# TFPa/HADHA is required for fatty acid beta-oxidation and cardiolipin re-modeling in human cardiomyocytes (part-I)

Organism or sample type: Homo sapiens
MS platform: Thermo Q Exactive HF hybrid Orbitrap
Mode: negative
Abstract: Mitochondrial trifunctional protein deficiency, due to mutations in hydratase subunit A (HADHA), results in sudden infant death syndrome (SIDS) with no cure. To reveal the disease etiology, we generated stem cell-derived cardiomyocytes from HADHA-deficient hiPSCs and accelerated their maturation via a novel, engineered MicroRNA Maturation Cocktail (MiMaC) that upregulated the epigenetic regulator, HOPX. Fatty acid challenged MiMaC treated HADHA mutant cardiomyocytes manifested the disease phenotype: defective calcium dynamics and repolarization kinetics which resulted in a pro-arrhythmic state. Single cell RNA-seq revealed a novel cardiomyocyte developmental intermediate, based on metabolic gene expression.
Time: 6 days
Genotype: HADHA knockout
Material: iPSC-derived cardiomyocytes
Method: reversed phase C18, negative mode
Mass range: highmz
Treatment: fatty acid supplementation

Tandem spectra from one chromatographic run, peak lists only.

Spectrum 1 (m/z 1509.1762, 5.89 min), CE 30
303.2333;100 750.5475;57 304.2365;31 711.3231;7
186.8233;7 178.1638;7 285.4297;7 1103.4207;7
408.8159;7 112.2299;7 154.1960;6

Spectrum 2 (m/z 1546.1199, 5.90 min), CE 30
304.2539;100 911.9464;27 983.7739;26 722.0471;26
188.7231;25 334.9972;24 114.6273;22 71.0253;21
178.5301;20

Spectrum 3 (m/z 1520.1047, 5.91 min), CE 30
304.2530;100 305.2492;31 713.0184;26 944.1912;22
750.5543;22 600.3276;20 452.3499;18 1407.9424;18
267.4158;18 943.9692;18 1070.9141;17 92.7285;15
102.1171;15 101.8424;14

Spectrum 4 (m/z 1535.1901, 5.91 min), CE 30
329.2497;100 303.2322;92 711.2409;28 1064.0385;27
344.4468;25 257.2514;23 73.5679;18

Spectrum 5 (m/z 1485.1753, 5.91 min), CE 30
281.2488;100 726.5418;26 304.2624;17 711.3134;6
440.8094;5 322.6515;5 124.8667;5

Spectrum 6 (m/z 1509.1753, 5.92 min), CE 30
303.2326;100 750.5464;61 304.2649;28 304.2272;18
1434.7207;13 211.1168;11 357.9313;11 81.5520;11
272.7974;10 1201.0170;10 110.8267;10 1002.8052;10
711.3662;9 712.7206;9 135.7737;9 184.6130;9
95.3067;9 109.4821;9

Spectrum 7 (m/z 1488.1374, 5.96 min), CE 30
279.2334;100 726.5474;69 281.2485;58 304.2382;46
307.2645;21 711.2732;13 916.5305;11 285.9301;10
958.2054;10 248.1367;9 78.9683;9

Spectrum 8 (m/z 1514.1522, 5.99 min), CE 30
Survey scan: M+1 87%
279.2339;100 304.2320;50 726.5479;42 307.2655;17
447.2603;13 281.2477;13 712.7066;12 201.9435;12
157.4600;11 736.9902;11 268.8150;11

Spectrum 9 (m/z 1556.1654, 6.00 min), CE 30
305.2471;100 304.2555;55 283.2640;46 768.5435;19
306.2523;18 284.2684;14 262.1112;11 769.5619;10
424.7818;10 142.9119;9 711.2821;9 107.0778;9
242.1001;9 524.1584;9

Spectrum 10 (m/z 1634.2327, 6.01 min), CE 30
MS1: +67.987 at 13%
304.2525;100 281.2486;98 772.5935;29 713.3992;25
195.7772;18 115.5976;17 197.2532;17 135.2211;15
123.2074;14

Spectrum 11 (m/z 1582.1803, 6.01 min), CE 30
331.2643;100 304.2398;80 283.2646;65 332.2693;46
795.5703;20 794.5570;17 713.0463;16 178.8760;13
201.4457;13 118.6698;13 168.6742;13 77.0685;12
76.8515;12 152.3923;12 222.1491;11

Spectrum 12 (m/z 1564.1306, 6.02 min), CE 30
283.2635;100 305.2487;82 304.2291;48 331.2649;41
768.5531;33 711.2574;29 321.7886;25 758.5770;24
84.0960;22 78.6949;21

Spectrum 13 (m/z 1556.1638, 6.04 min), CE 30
305.2489;100 283.2646;48 768.5560;47 304.2481;10
480.3032;4 78.9573;3 196.0388;3 305.2897;2
140.0113;2 165.1678;2 206.0109;2 896.8297;2
80.4397;2 521.1937;2 643.8548;2 512.5908;2
106.1725;2

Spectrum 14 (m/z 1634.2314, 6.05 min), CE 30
281.2488;100 304.2433;76 772.5847;52 283.2648;30
773.5875;30 583.7278;20 711.2242;20 74.0615;18
154.7997;16 184.0098;16 72.9981;14 713.9251;14

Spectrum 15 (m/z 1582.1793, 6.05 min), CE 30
331.2634;100 283.2633;100 304.2652;59 305.2492;53
711.2922;38 794.5701;35 332.2679;35 396.1935;29
125.1746;28 135.2465;28 180.6497;27 580.7397;24
75.3033;24 73.9155;22

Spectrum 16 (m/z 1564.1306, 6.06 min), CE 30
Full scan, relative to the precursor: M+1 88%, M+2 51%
304.2582;100 305.2481;87 304.2216;37 713.8123;35
283.2652;34 550.9673;26 156.2727;20 76.7900;19
83.1945;19 80.3464;17

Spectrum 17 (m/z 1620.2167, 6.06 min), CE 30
304.2606;100 304.2262;58 711.2180;50 348.2740;40
979.6414;39 264.8969;36

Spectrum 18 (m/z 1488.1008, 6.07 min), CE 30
269.2485;100 305.2480;92 304.2522;70 768.5567;30
283.2637;23 100.9807;19 1460.5875;18 409.8573;18
256.2319;18 247.0988;17 881.1840;17

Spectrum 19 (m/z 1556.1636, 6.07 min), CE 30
305.2488;100 283.2636;49 768.5596;39 304.2388;15
480.3078;4 196.0373;3 140.0216;3 463.1599;3
199.8884;3 74.5457;3 92.7601;3 117.9743;3
90.1772;3 75.8026;3

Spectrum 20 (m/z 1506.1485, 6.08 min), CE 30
269.2491;100 718.5365;25 304.2639;14 304.2274;8
255.2310;8 711.2331;8 393.3392;5 1355.2810;5
778.4826;5 181.1538;4 651.9285;4 429.7301;4
569.0660;4 75.4648;4 239.0106;4 103.6328;4

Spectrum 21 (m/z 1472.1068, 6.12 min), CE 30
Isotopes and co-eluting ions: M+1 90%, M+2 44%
269.2486;100 304.2405;90 333.2798;28 712.3313;24
416.8063;19 284.7195;18 305.2479;17 1285.1125;17
253.8153;17 375.7268;17 448.2535;17 173.9122;15
752.5728;15

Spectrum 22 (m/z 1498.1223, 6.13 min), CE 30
333.2810;100 281.2481;94 304.2576;54 752.5596;45
283.2633;41 744.5570;22 305.2484;21 712.6396;16
304.2213;16 1025.7124;14 892.7238;13 718.9818;12
75.0951;12

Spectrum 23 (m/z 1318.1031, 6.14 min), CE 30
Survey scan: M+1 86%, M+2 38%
333.2803;100 752.5560;46 304.2575;30 305.2506;13
711.1433;12 436.2828;12 333.3513;9 197.1085;9
271.2162;9

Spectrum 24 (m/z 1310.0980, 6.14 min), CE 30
281.2487;100 744.5568;44 283.2636;37 304.2445;28
712.6999;10 520.3357;5 241.2213;5 140.0100;4

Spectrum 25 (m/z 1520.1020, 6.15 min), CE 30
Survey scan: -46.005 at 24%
333.2811;100 281.2492;75 304.2426;49 283.2637;22
752.5640;15 711.2227;12 426.9605;11 755.9702;10
267.6451;9 73.0908;8 105.1444;8 85.2136;8

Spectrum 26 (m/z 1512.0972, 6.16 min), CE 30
281.2491;100 304.2571;30 283.2638;25 711.1783;12
744.5447;10 185.7109;7 436.0696;7 78.9576;7
236.1447;6 87.1114;6 108.4659;6 80.6042;6
71.8872;6

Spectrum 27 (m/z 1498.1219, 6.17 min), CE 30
281.2487;100 333.2795;97 752.5589;59 744.5576;47
283.2647;32 304.2635;9 305.2482;6 140.0110;4
436.2815;4 78.9581;4 157.8748;3 325.8795;3
167.8460;3 1133.0872;3 587.3919;3 211.2467;3
299.0337;3

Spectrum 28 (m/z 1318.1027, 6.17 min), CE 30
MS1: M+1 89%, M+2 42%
333.2805;100 752.5598;65 304.2290;19 305.2505;6
712.6797;5 443.8622;4 90.9085;4 413.3335;4
264.8928;4 110.1381;3

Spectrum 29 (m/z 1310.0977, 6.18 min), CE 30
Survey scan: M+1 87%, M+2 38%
281.2483;100 744.5555;41 283.2639;32 304.2404;20
113.0231;18 119.0337;6 711.2910;6 101.0230;5
691.5588;5 1205.5941;5 329.7297;5 82.0623;5
128.1095;4 442.9840;4

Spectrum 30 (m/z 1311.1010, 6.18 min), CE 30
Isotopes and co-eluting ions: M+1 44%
281.2483;100 745.5590;43 304.2351;39 282.2518;37
283.2639;30 113.0231;17 744.5555;16 712.7780;11
1167.3246;9 125.9687;8 536.9544;8 281.0685;8
224.9752;8 71.0128;8 157.8322;7 284.7522;7

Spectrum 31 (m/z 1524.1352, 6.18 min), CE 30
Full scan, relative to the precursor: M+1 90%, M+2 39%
281.2481;100 333.2801;90 304.2639;59 304.2227;37
712.8271;32 778.5808;29 129.8058;24 1516.1411;23
744.5477;22 103.5542;19 115.5102;18 179.5970;16
128.4650;16

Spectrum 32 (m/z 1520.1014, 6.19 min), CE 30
333.2795;100 281.2480;78 304.2581;39 283.2647;35
711.2845;19 304.2210;15 130.6100;10 205.5939;10
104.7302;10 1168.2986;10 553.7513;10 221.0367;10
123.8859;9 693.7718;9 220.9621;9 221.5606;8
78.4405;8

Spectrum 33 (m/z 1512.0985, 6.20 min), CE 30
281.2485;100 283.2656;36 282.2551;31 304.2602;22
711.2549;15 304.2266;12 110.6158;10 371.3146;10
471.2003;10 570.9779;9 111.5337;8

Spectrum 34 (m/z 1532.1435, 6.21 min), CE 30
333.2803;100 304.2578;63 304.2215;31 711.2338;28
87.4081;19 102.9270;18 81.0132;17

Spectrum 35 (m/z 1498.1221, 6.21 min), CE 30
281.2485;100 333.2791;99 752.5599;48 744.5608;41
304.2647;27 304.2245;18 283.2649;17 140.0106;12
476.9869;10 406.4883;10 259.3200;9 176.0641;8

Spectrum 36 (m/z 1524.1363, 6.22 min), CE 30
281.2494;100 333.2800;97 304.2291;51 304.2666;41
283.2648;29 146.8629;25 1291.1090;24 344.9411;24
225.7077;23 902.4001;22 150.3254;21 150.6536;20
93.4332;20 378.8257;20 108.1993;18 148.4530;18

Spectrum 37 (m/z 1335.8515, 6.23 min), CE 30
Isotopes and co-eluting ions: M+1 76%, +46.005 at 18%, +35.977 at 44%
113.0234;100 1335.8425;56 304.2471;40 101.0232;34
71.0125;32 89.0231;29 100.0394;26 85.0282;16
161.0448;15 711.5136;14 221.0670;13 143.0339;12
119.0339;10 179.0556;10 95.0123;9 1177.0015;7
195.9454;7 261.0588;7

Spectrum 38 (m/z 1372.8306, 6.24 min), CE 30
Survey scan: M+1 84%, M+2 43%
304.2418;100 1183.3878;28 76.8182;21 126.1199;20

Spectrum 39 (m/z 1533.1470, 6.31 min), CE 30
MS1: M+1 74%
304.2383;100 331.2645;84 305.2479;49 711.2877;29
882.1053;27 872.4227;26 411.9788;23 874.4998;23
111.0285;21 109.1350;21 114.9612;20 305.1823;20

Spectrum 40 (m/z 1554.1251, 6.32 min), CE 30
305.2488;100 304.2294;64 331.2642;53 711.2188;28
118.4026;24 352.6995;23 306.2510;23 250.6393;22
74.7201;22 152.4007;22 178.7400;21

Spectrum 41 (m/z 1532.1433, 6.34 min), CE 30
331.2648;100 305.2490;85 304.2624;68 778.5764;31
304.2267;28 1245.4025;22 93.3977;22 192.3018;21
210.6752;20 616.0047;20 719.5665;20 411.5003;19
135.2394;19 246.8068;19 150.4066;19 158.7797;17

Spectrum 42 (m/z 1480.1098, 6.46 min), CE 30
281.2486;100 309.2799;58 728.5600;30 304.2648;17
304.2244;14 108.8991;7 326.0090;7 543.9544;7
701.6241;6

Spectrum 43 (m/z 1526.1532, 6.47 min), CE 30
333.2795;100 281.2490;80 304.2559;68 283.2633;30
796.5904;23 309.2805;23 712.8589;15 728.5576;14
178.5974;14 250.2478;13 290.5352;13

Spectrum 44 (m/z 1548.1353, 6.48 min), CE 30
281.2475;100 304.2586;68 728.5626;25 333.2810;22
368.0733;15 283.2663;14 255.2136;14 1201.8469;14
266.2401;13 112.9125;13

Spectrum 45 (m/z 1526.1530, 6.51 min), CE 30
281.2494;100 333.2798;86 304.2474;84 283.2640;32
728.5562;29 796.5845;24 713.6851;20 214.4169;18
350.1451;16 713.8106;16 97.2724;16 1045.1842;16
73.5095;15 232.5245;15 165.0657;14 195.2520;14

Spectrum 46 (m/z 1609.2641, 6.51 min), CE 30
333.2805;100 304.2441;39 283.2645;39 797.5918;23
796.5885;12 713.1301;11 334.2834;10 224.5089;7
136.3482;7 135.9198;6 81.1910;6 265.7177;6

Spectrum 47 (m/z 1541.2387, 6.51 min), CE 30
281.2487;100 728.5579;30 304.2557;25 729.5602;23
282.2522;20 711.3262;7 463.3405;5 78.2535;5

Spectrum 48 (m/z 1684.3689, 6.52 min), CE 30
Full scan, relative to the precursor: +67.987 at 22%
797.6545;100 798.6542;85 78.9577;83 168.0424;56
304.2575;43 992.8330;12 80.3388;11 103.8309;11
286.5245;10 102.7154;9 71.9428;9

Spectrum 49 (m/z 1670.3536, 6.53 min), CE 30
797.6528;100 798.6548;93 78.9579;63 304.2462;57
168.0424;54 711.2533;14 232.1079;11 119.9658;10
114.1579;10 130.2633;10 324.6241;10 84.7565;9
148.3853;9 94.7317;9 98.6309;9

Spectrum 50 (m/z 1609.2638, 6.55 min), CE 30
333.2826;100 304.2560;76 283.2646;72 334.2821;30
796.5897;29 797.5936;22 711.2569;17 511.5162;16
465.4555;13 127.7492;12 87.1132;12

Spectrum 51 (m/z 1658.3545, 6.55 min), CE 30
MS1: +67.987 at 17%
78.9578;100 168.0418;43 771.6366;41 798.6545;39
772.6454;37 304.2638;22 797.6503;15 1406.4941;11
231.7601;11 387.5724;10 450.1779;10 172.1590;9

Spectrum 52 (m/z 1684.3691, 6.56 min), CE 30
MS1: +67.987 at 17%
798.6583;100 797.6551;96 78.9577;68 168.0422;60
304.2404;24 1143.9878;5 406.7136;4 235.3724;4
256.8546;4 160.5152;4 132.2654;4 260.1692;4
206.8723;4 106.9322;3

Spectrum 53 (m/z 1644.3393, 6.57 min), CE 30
304.2542;100 78.9577;41 772.6453;27 798.6637;23
168.0421;21 97.8015;20 423.2788;20 426.5123;20
282.6309;19 150.0150;18 700.1898;18 78.6878;17
97.7523;17 79.6111;16

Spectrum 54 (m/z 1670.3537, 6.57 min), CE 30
798.6597;100 797.6568;93 78.9576;58 168.0424;54
304.2432;52 662.1042;10 142.4644;9 1130.3909;9
413.0824;9 91.2675;8 463.4883;8 72.3037;8
84.9950;8 289.4587;8 147.1448;8 85.0010;7

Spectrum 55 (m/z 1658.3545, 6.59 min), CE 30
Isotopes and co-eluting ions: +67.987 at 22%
168.0420;100 78.9579;86 771.6393;79 798.6515;66
304.2616;64 797.6528;59 772.6411;57 1506.7028;18
711.2722;17 86.8021;15 142.6981;15 293.4269;14
468.8033;14

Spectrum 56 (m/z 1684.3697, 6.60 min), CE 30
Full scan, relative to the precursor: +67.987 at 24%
78.9578;100 797.6564;99 798.6585;87 304.2447;61
168.0421;59 392.8470;13 314.4836;12 394.6750;12
114.7026;11 291.3452;11 75.6759;10

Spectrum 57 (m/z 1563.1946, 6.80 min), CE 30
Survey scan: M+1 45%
333.2798;100 304.2454;76 334.2822;16 221.3675;16
781.5900;14 711.3583;14 289.8719;13 330.1063;13
117.7851;13 89.5379;13

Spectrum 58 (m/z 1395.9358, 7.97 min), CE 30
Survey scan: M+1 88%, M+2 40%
253.2174;100 279.2330;88 152.9946;58 78.9579;41
669.4479;25 304.2655;17 304.2249;13 389.2133;11
415.2248;10 265.8329;7 819.2174;7 348.7804;7
544.5651;6 348.3718;6 583.2901;6 94.0729;6

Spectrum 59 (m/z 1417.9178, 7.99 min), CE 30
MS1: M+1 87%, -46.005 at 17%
279.2330;100 253.2169;74 1417.9034;37 304.2588;34
152.9950;30 827.4165;12 203.9649;8 78.9579;7
313.8510;7 74.8918;6

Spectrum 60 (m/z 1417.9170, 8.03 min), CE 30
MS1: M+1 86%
279.2333;100 253.2175;57 1417.9056;34 152.9951;32
304.2475;30 415.2242;10 227.2009;9 289.7354;8
998.6223;8 78.9579;7 145.9379;7 1408.6168;6
703.5851;6 402.0923;6

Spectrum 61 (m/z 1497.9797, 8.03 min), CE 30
279.2334;100 152.9948;36 78.9576;18 304.2563;10
304.2214;7 415.2282;7 329.2491;7 695.4509;7
711.4872;6 918.3921;5 174.9892;5

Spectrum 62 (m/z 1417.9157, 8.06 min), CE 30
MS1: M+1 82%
279.2318;100 304.2561;60 253.2169;56 152.9953;18
1185.0200;15 366.0792;15 227.2014;15 298.1470;14
226.1810;13

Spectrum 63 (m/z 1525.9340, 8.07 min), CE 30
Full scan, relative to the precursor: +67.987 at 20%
304.2324;100 279.2332;90 304.2725;45 711.3925;33
732.9393;32 1079.5468;28 637.6355;28 152.9957;27
193.6569;25 138.0943;23 72.9505;22

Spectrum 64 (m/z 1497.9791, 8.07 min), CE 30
279.2328;100 152.9952;36 78.9576;23 304.2614;17
695.4669;9 329.2469;8 745.4788;7 415.2230;5
593.3032;4 970.4691;4 377.7720;4 92.0185;4
279.1978;4 261.8190;4 79.0807;3

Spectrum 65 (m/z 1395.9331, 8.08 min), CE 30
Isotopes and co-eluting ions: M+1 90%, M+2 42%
279.2329;100 152.9950;51 78.9577;40 253.2173;36
304.2495;28 227.2011;23 415.2290;11 363.1925;5
95.0352;4

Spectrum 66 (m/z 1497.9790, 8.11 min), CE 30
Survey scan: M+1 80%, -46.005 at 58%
279.2327;100 152.9948;43 304.2519;41 78.9576;32
415.2252;15 695.4621;12 1063.8416;9 712.9822;8
897.5609;8 342.9899;8 840.0967;8 712.7972;8
785.8320;7 1189.5142;7

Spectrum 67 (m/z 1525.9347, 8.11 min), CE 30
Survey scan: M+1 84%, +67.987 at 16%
304.2592;100 711.3766;30 1078.6041;27 279.2333;26
673.1979;25 385.5592;24 235.8134;24 82.2018;22

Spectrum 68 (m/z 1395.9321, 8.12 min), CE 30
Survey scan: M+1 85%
304.2497;100 279.2340;94 152.9951;29 78.9579;27
791.6104;20 274.9651;20 253.2168;20 1249.9927;18
72.9645;17

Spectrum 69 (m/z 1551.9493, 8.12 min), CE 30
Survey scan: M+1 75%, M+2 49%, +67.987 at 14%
279.2323;100 304.2311;73 711.3719;27 853.4376;20
117.1097;19 100.1836;19 161.9579;19 795.5875;18
1022.4131;18 114.6076;18 119.1811;17 160.3568;17
280.1756;17 118.9310;17 107.7586;16 92.1318;15

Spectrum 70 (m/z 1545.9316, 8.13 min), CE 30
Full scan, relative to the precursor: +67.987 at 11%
304.2542;100 279.2332;30 711.3295;27 344.9428;27
436.9943;24 402.6016;22 235.4325;22 366.6606;22
201.4120;21 158.4590;21 184.4279;20 102.8991;19
201.4328;18 147.4386;18

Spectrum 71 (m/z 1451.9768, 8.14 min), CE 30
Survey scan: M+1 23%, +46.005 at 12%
279.2330;100 280.2360;83 152.9949;51 78.9578;47
281.2398;36 696.4677;16 697.4703;13 417.2306;13
1451.9658;12 698.4740;12 415.2244;12 416.2304;7
711.3358;6 153.9986;4 154.9986;4 493.0273;4
106.9838;3 80.9620;3

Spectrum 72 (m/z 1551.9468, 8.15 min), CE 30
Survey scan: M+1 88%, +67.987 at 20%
279.2327;100 304.2538;67 152.9949;18 252.6569;16
355.9209;13 180.5575;12 93.9739;12 182.7852;12

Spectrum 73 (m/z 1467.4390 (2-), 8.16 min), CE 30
279.2328;100 304.2648;19 304.2305;15 104.9225;13
142.6297;13 1929.3722;13 364.4817;12 73.2924;12
321.4631;11 121.7977;11 2322.9351;11 774.1753;10
195.7565;10 711.3661;10 98.1738;10 150.5190;10

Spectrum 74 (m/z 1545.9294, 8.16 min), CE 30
304.2413;100 288.9199;29 344.9456;25 711.3946;24
132.3851;22 134.8616;21 691.3859;21 447.8667;19
169.4132;19 96.4442;18 83.4640;17 109.4600;17
